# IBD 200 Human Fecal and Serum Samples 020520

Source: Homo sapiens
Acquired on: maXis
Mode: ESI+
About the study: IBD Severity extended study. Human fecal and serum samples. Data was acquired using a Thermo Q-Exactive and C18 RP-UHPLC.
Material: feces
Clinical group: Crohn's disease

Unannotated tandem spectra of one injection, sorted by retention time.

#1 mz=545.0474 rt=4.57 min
**abundant** 545.042
**less abundant** 89.057 124.077 133.082 144.072 166.085 177.107 188.098 210.110 543.288 543.538
**low abundance** 102.064 221.132 232.123

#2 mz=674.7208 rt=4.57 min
**abundant** 89.057 133.082 144.073 166.086 177.107 188.098 210.113 221.133
**less abundant** 102.066 124.075 146.090 155.095 168.101 232.123

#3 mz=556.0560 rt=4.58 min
**abundant** 556.057
**less abundant** 89.058 102.065 133.084 144.074 166.087 177.109 188.100 210.114 554.302 554.553
**low abundance** 124.078 221.136 232.127

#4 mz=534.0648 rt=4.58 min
**abundant** 89.058 102.065 124.078 133.083 177.109
**less abundant** 73.027 80.053 144.075 146.091 155.096 166.087 221.135 532.286 532.540

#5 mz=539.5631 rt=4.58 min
**abundant** 89.058 133.083 144.074 166.086 177.109
**less abundant** 80.053 102.066 124.078 146.091 155.096 188.100 210.114 221.136 232.126

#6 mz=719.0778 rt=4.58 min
**abundant** 89.058 133.083 144.075 166.087 177.110 188.101 719.071
**less abundant** 102.066 146.090 155.096 210.114 221.135 716.731 717.068

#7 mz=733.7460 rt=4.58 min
**abundant** 133.083 733.748
**less abundant** 89.058 124.078 144.075 166.087 177.109 188.101 210.113 221.135 232.128 731.405 731.745 732.085

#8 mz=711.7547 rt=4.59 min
**abundant** 89.058 133.083 177.109
**less abundant** 102.066 117.089 124.078 144.074 146.092 155.097 166.088 188.100 199.123 210.115 221.135

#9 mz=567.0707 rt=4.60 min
**abundant** 89.058 133.083 177.110 567.063
**less abundant** 80.053 102.066 124.078 144.074 146.091 166.087 188.100 221.136 565.307 565.559

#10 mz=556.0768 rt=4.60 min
**abundant** 89.058 102.066 124.078 133.083 177.109
**less abundant** 73.027 80.053 144.074 146.091 155.096 166.087 188.100 221.136 554.551

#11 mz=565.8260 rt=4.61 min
**abundant** 89.058 124.078 133.084 177.109
**less abundant** 80.053 87.042 102.066 144.074 146.091 155.096 166.088 188.101 210.114 221.136

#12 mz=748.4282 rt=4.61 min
**abundant** 89.058 133.083 166.088 177.109 188.101 748.423
**less abundant** 102.066 117.089 144.074 155.096 210.113 221.136 232.128 746.083

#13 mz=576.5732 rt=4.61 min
**abundant** 89.058 124.078 133.084 177.109
**less abundant** 80.053 102.066 144.075 146.091 155.096 166.087 188.101 210.113 221.136 576.566

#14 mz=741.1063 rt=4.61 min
**abundant** 89.058 133.084 155.096 177.109 221.135
**less abundant** 124.078 144.074 146.091 166.088 188.100 199.123 243.150 254.140 265.159

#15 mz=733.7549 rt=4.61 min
**abundant** 89.058 133.083 144.075 166.086 177.110 188.100 221.135 644.012
**less abundant** 117.091 124.079 146.090 155.096 210.115 232.125

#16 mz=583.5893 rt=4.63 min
**abundant** 89.054 124.073 133.078 144.068 166.080 177.102
**less abundant** 80.050 102.061 146.085 155.089 188.092 210.104 221.126 254.129

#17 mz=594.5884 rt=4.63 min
**abundant** 89.054 124.073 133.078 144.068 166.080 177.102
**less abundant** 102.061 146.085 155.090 188.092 210.104 221.125 232.116 254.129

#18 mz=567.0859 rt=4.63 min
**abundant** 89.054 102.061 124.073 133.078 177.102
**less abundant** 73.024 80.049 87.039 144.068 146.085 155.090 166.080 188.092 221.125

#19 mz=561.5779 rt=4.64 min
**abundant** 89.054 102.061 124.072 133.077 177.102
**less abundant** 73.024 80.050 144.068 146.085 155.089 166.081 188.092 210.104 221.125

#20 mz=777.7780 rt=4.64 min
**abundant** 89.054 133.078 166.080 177.102 188.091 210.105 221.125
**less abundant** 124.071 131.061 144.068 155.091 199.114 232.115 254.129

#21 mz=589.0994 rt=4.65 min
**abundant** 89.049 102.055 124.065 133.069 177.091
**less abundant** 80.045 87.033 144.059 146.076 155.080 166.069 168.086 188.081 221.112

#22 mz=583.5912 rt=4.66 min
**abundant** 89.048 102.055 124.065 133.069 177.091
**less abundant** 73.020 80.044 144.059 146.076 155.080 166.069 188.080 210.092 221.112

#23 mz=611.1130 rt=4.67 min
**abundant** 89.055 102.062 124.074 133.079 177.103
**less abundant** 80.050 87.039 144.069 146.086 155.091 166.082 168.097 188.094 221.128

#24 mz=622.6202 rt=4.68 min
**abundant** 89.055 124.074 133.078 177.103
**less abundant** 80.050 102.062 144.069 146.086 155.091 166.080 168.098 188.094 199.115 221.127

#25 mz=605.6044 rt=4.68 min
**abundant** 89.055 124.073 133.078 144.070 146.086 177.103
**less abundant** 80.049 87.040 102.062 155.091 166.081 188.093 210.107 221.128

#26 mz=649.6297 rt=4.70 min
**abundant** 89.062 133.089 166.094 177.117
**less abundant** 102.070 124.084 144.080 146.097 155.103 168.111 188.108 210.123 221.144 232.136

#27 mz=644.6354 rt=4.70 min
**abundant** 89.062 124.083 133.089 177.117
**less abundant** 80.056 87.046 102.070 144.080 146.097 155.103 166.094 188.108 199.131 221.145

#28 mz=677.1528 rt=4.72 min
**abundant** 89.061 124.082 133.088 177.115
**less abundant** 102.069 146.096 155.101 166.093 168.109 188.106 199.129 221.143 265.170 677.152

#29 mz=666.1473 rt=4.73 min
**abundant** 89.061 124.082 133.088 177.115
**less abundant** 87.045 102.069 144.079 146.096 155.101 166.092 168.109 199.128 221.143 265.170

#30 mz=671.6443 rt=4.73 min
**abundant** 89.061 124.082 133.088 177.115
**less abundant** 87.045 102.069 144.079 146.096 155.101 166.093 188.107 199.128 210.120 221.142

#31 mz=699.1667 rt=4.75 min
**abundant** 89.060 133.087 177.114
**less abundant** 87.045 102.068 124.082 144.078 146.095 155.100 166.092 168.109 188.105 199.128 221.142

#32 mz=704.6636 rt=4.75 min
**abundant** 89.060 124.082 133.087 177.114
**less abundant** 102.068 144.079 146.096 155.101 166.092 168.109 188.106 199.128 210.120 221.142

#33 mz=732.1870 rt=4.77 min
**abundant** 89.062 124.084 133.089 177.118 221.145
**less abundant** 87.046 102.070 131.074 146.098 155.103 168.112 199.131 243.159 265.174

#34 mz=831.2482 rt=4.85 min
**abundant** 89.057 133.083 177.108 221.135
**less abundant** 102.065 124.078 146.091 155.096 168.103 190.117 199.122 243.148 265.160 309.185

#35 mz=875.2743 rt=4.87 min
**abundant** 89.056 133.081 177.106 221.131
**less abundant** 87.040 117.086 124.076 146.088 155.093 168.101 199.118 243.143 265.157 309.182

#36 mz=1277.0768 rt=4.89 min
**abundant** 1274.685 1275.027 1275.363
**less abundant** 87.039 133.078 177.103 221.122 265.149 309.172 353.198 485.275 573.325 617.345 1274.354

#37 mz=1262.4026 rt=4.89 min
**abundant** 133.077 177.102 221.127 265.151 1259.663 1260.012 1260.357 1260.677
**less abundant** 89.052 309.172 353.199 441.251 925.535 1254.660

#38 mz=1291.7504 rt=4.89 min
**abundant** 133.077 177.102 1289.357 1289.699 1290.038
**less abundant** 89.055 221.126 265.145 309.176 397.227 441.255 485.269 1288.704 1289.022

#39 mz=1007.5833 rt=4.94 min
**abundant** 89.054 133.080 177.105 221.132 243.142 265.158
**less abundant** 87.042 155.092 161.111 199.120 210.111 232.122 309.181 397.230

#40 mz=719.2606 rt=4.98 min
**abundant** 89.056 102.063 124.075 133.080 177.105
**less abundant** 73.026 80.051 87.040 144.070 146.087 155.092 166.085 188.095 221.129

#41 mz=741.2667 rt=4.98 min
**abundant** 89.056 102.063 124.075 133.080 177.105
**less abundant** 80.051 87.040 131.065 144.070 146.088 166.083 168.100 188.096 210.107

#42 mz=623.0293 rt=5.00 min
**abundant** 89.058 102.065 124.078 133.083 177.110 623.032
**less abundant** 80.053 87.042 144.074 146.091 155.096 166.088 188.100 221.136

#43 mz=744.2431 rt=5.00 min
**abundant** 89.058 124.078 133.083 177.110
**less abundant** 102.065 144.074 146.091 155.096 166.088 168.104 199.122 210.113 221.136 232.125

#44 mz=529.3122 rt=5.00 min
**abundant** 89.058 102.066 124.078 133.083 177.108
**less abundant** 73.027 80.053 87.043 137.061 144.073 146.091 155.097 166.087 221.136

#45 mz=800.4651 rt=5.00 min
**abundant** 89.058 133.084 177.109
**less abundant** 124.079 131.068 144.075 146.093 155.095 166.087 188.101 199.123 210.114 221.135 243.148

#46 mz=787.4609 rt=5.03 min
**abundant** 89.058 133.084 146.091 168.104 177.109
**less abundant** 102.064 155.096 166.086 188.099 190.117 199.124 221.133 232.126 265.161

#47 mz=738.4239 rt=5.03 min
**abundant** 89.058 133.083 177.109
**less abundant** 102.064 124.078 144.074 146.091 155.095 166.088 168.105 188.100 221.136 232.126 644.010

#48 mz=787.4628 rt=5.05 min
**abundant** 80.053 89.058 124.079 133.084 144.073 177.108
**less abundant** 87.043 102.064 117.088 146.093 166.090 168.105 221.137 254.140

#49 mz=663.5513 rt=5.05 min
**abundant** 89.058 124.078 133.084 177.109
**less abundant** 87.042 102.065 144.075 146.091 155.096 166.088 188.100 221.136 232.126 254.140

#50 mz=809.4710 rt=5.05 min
**abundant** 89.057 124.078 133.083 177.109 199.123
**less abundant** 102.065 144.073 146.092 166.086 188.101 210.113 221.135 232.127 265.163

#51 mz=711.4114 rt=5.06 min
**abundant** 89.058 102.066 124.078 133.083 146.091 166.088 177.109
**less abundant** 144.074 155.096 168.105 188.100 210.112 221.137 232.129

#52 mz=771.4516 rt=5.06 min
**abundant** 89.059 124.077 133.083 166.086 177.109
**less abundant** 87.043 134.087 144.073 146.091 155.098 168.105 199.122 221.135 232.126

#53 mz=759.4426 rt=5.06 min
**abundant** 89.058 133.083 177.109
**less abundant** 102.064 124.078 144.073 146.091 155.097 168.105 188.102 199.122 210.111 221.136 232.127

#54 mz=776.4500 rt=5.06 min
**abundant** 89.057 133.083 177.109
**less abundant** 124.078 144.074 146.089 155.095 166.085 168.106 188.100 199.122 210.117 221.137 265.162

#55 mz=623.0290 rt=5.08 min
**abundant** 89.058 102.065 124.078 133.083 177.109 623.033
**less abundant** 73.027 80.053 87.042 144.074 146.091 155.097 166.088 221.135

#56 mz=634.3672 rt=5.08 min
**abundant** 89.058 102.065 124.079 133.084 177.110
**less abundant** 80.053 87.042 144.075 146.091 155.096 166.088 168.105 188.101 221.135

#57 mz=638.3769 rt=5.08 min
**abundant** 89.058 102.066 124.078 133.083 177.109
**less abundant** 87.042 144.074 146.091 155.096 166.088 168.103 188.100 210.113 221.134

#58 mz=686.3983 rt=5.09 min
**abundant** 89.058 124.079 133.083 177.109
**less abundant** 80.053 102.065 144.074 146.092 155.095 166.086 168.105 188.101 221.135 232.126

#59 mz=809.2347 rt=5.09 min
**abundant** 89.058 124.077 133.083 146.091 177.109 221.135
**less abundant** 87.043 102.065 117.090 166.088 168.103 175.095 210.113 232.127

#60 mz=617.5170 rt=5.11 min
**abundant** 89.058 102.065 124.078 133.083 177.110
**less abundant** 87.043 144.074 146.091 155.096 166.087 188.100 210.114 221.136 232.127
